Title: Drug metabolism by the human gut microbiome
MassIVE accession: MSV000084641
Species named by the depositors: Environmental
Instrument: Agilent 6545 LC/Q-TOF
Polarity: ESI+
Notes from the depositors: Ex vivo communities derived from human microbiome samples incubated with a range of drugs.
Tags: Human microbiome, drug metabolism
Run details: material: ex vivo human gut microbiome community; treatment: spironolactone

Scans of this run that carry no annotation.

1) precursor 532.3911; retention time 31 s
121.0673 100
177.0983 92
515.3338 62
315.1865 34
177.1241 16
127.8938 10
515.3597 10
504.8582 9
106.0460 8
317.7733 8
451.1940 8
515.3837 8
346.2703 7
458.8349 7
444.4160 6
161.9338 5

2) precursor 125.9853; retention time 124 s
110.9040 100
110.9958 90
100.9609 43
110.9125 33
111.0100 15
104.1083 11
100.9694 9
108.9275 6

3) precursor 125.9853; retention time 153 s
107.6586 100

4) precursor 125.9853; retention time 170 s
114.5722 100
101.8892 90

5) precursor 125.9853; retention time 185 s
123.1078 100

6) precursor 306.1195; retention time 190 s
306.1239 100
215.0862 65
222.9185 29
234.8827 27
189.0943 21
215.0673 20
170.1043 19
264.9216 18
234.9135 15
219.8788 15
232.9294 15
216.0904 14
280.9095 14
250.9106 14
254.9139 13
267.8687 13
260.8993 13
194.9250 13
261.0958 12
248.8947 11
215.1069 10
260.9090 10
246.8875 10
260.8641 10
187.0865 10
261.9113 10
250.8941 9
268.9564 9
290.8839 9
250.9224 9
270.8870 9
291.1343 8
215.0491 8
188.9235 7
272.8946 7
181.9486 7

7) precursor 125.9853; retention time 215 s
122.8957 100
100.9523 29
122.9061 24
105.3138 13

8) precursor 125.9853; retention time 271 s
108.0419 100
108.0589 15
101.6939 8

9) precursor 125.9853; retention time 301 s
100.9591 100
110.2961 48
109.9316 19

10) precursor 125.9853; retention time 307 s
102.9568 100
102.9671 19

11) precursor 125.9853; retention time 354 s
124.9488 100
124.9595 19
126.2699 15

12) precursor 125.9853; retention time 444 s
101.9504 100
100.9536 75
116.7615 42

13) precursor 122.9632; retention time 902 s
109.9435 100
100.9569 50
106.0050 47
105.9979 18
100.9771 5

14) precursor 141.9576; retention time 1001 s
104.0088 100
100.9327 35
102.0128 18
100.9528 6
103.9548 5
